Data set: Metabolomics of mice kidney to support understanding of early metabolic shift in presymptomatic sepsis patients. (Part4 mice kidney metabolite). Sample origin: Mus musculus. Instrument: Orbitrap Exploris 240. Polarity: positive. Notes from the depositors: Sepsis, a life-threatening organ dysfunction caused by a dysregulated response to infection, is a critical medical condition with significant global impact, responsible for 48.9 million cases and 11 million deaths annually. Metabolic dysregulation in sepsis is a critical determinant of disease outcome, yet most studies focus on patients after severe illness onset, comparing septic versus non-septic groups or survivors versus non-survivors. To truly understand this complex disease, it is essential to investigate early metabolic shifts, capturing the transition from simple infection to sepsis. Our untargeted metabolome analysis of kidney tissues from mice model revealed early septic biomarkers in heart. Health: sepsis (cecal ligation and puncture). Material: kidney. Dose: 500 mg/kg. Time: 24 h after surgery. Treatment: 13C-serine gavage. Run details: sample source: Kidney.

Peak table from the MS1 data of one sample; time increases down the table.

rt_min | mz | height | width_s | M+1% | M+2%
1.09 | 182.902 | 5.4e5 | 2 | - | -
1.09 | 209.049 | 3.9e5 | 3 | - | -
1.09 | 320.868 | 3.3e5 | 3 | - | -
1.09 | 294.855 | 2.7e5 | 3 | - | -
1.09 | 311.036 | 2.6e5 | 3 | - | -
1.09 | 289.054 | 1.7e5 | 3 | - | -
1.09 | 236.907 | 1.6e5 | 3 | - | -
1.09 | 156.042 | 1.5e5 | 5 | - | -
1.10 | 174.896 | 6.0e5 | 3 | - | -
1.10 | 84.911 | 2.7e5 | 3 | - | -
1.11 | 263.013 | 7.2e5 | 3 | - | -
1.11 | 278.987 | 3.5e5 | 3 | - | -
1.11 | 204.134 | 2.2e5 | 4 | - | -
1.11 | 234.145 | 2.2e5 | 5 | - | -
1.11 | 177.123 | 2.2e5 | 4 | - | -
1.11 | 261.156 | 2.1e5 | 3 | - | -
1.11 | 284.995 | 1.9e5 | 2 | - | -
1.12 | 285.121 | 1.4e6 | 3 | - | -
1.12 | 243.109 | 8.0e5 | 3 | - | -
1.12 | 326.108 | 7.5e5 | 3 | - | -
1.12 | 161.128 | 5.2e5 | 3 | - | -
1.12 | 201.934 | 4.8e5 | 3 | - | -
1.12 | 98.984 | 3.8e5 | 3 | - | -
1.12 | 195.003 | 3.4e5 | 2 | - | -
1.12 | 265.132 | 2.8e5 | 4 | - | -
1.12 | 181.071 | 2.6e5 | 3 | - | -
1.12 | 303.214 | 2.6e5 | 4 | - | -
1.12 | 102.091 | 2.0e5 | 4 | - | -
1.12 | 146.081 | 1.8e5 | 5 | - | -
1.12 | 244.041 | 1.6e5 | 3 | - | -
1.12 | 109.028 | 1.4e5 | 3 | - | -
1.13 | 185.960 | 1.3e6 | 3 | - | -
1.13 | 163.978 | 9.6e5 | 3 | - | -
1.13 | 178.059 | 7.6e5 | 2 | - | -
1.13 | 213.098 | 5.3e5 | 3 | - | -
1.13 | 173.021 | 4.4e5 | 3 | - | -
1.13 | 87.055 | 3.7e5 | 3 | - | -
1.13 | 217.032 | 3.4e5 | 3 | - | -
1.13 | 256.129 | 3.3e5 | 3 | - | -
1.13 | 295.000 | 2.7e5 | 2 | - | -
1.13 | 435.989 | 2.6e5 | 2 | - | -
1.13 | 83.060 | 2.5e5 | 5 | - | -
1.13 | 150.000 | 2.0e5 | 2 | - | -
1.13 | 299.127 | 1.9e5 | 5 | - | -
1.13 | 212.077 | 1.8e5 | 3 | - | -
1.13 | 280.995 | 1.7e5 | 5 | - | -
1.13 | 249.145 | 1.5e5 | 5 | - | -
1.13 | 109.060 | 1.5e5 | 3 | - | -
1.13 | 134.982 | 1.4e5 | 3 | - | -
1.14 | 108.011 | 1.1e6 | 3 | - | -
1.14 | 398.033 | 7.8e5 | 3 | - | -
1.14 | 310.113 | 6.4e5 | 4 | 18 | -
1.14 | 74.024 | 6.0e5 | 4 | - | -
1.14 | 157.074 | 5.5e5 | 3 | - | -
1.14 | 523.048 | 5.4e5 | 2 | - | -
1.14 | 95.060 | 4.7e5 | 3 | - | -
1.14 | 376.051 | 4.0e5 | 2 | - | -
1.14 | 501.066 | 3.8e5 | 2 | - | -
1.14 | 273.019 | 3.8e5 | 3 | - | -
1.14 | 253.032 | 2.6e5 | 2 | - | -
1.14 | 127.021 | 2.6e5 | 3 | - | -
1.14 | 109.076 | 1.9e5 | 3 | - | -
1.14 | 86.096 | 1.7e5 | 4 | - | -
1.14 | 539.022 | 1.6e5 | 2 | - | -
1.14 | 265.140 | 1.6e5 | 3 | - | -
1.14 | 127.019 | 1.6e5 | 3 | - | -
1.14 | 206.055 | 1.6e5 | 3 | - | -
1.14 | 93.045 | 1.5e5 | 3 | - | -
1.15 | 282.155 | 8.5e5 | 3 | - | -
1.15 | 373.068 | 4.2e5 | 3 | - | -
1.15 | 196.968 | 3.7e5 | 4 | - | -
1.15 | 239.150 | 2.6e5 | 4 | - | -
1.15 | 262.140 | 2.5e5 | 4 | - | -
1.15 | 193.082 | 2.4e5 | 3 | - | -
1.15 | 773.078 | 1.9e5 | 3 | - | -
1.15 | 238.119 | 1.5e5 | 4 | - | -
1.16 | 290.100 | 1.0e6 | 3 | - | -
1.16 | 216.063 | 2.7e5 | 3 | - | -
1.17 | 279.155 | 1.1e6 | 3 | - | -
1.17 | 248.161 | 7.0e5 | 4 | - | -
1.17 | 189.980 | 5.1e5 | 3 | - | -
1.17 | 74.060 | 4.1e5 | 3 | - | -
1.17 | 297.105 | 3.0e5 | 3 | - | -
1.17 | 219.134 | 1.8e5 | 2 | - | -
1.17 | 270.120 | 1.5e5 | 3 | - | -
1.17 | 163.071 | 1.5e5 | 3 | - | -
1.18 | 262.151 | 9.0e5 | 3 | - | -
1.18 | 276.155 | 6.6e5 | 3 | - | -
1.18 | 257.124 | 5.0e5 | 3 | - | -
1.18 | 290.087 | 4.8e5 | 3 | - | -
1.18 | 308.098 | 3.3e5 | 3 | - | -
1.18 | 236.113 | 2.3e5 | 5 | - | -
1.18 | 208.118 | 1.9e5 | 7 | - | -
1.19 | 132.065 | 4.0e5 | 3 | - | -
1.19 | 177.087 | 2.4e5 | 3 | - | -
1.21 | 157.108 | 3.3e5 | 3 | - | -
1.21 | 204.098 | 2.8e5 | 3 | - | -
1.21 | 219.990 | 1.9e5 | 3 | - | -
1.21 | 221.077 | 1.7e5 | 5 | - | -
1.21 | 118.943 | 1.7e5 | 5 | - | -
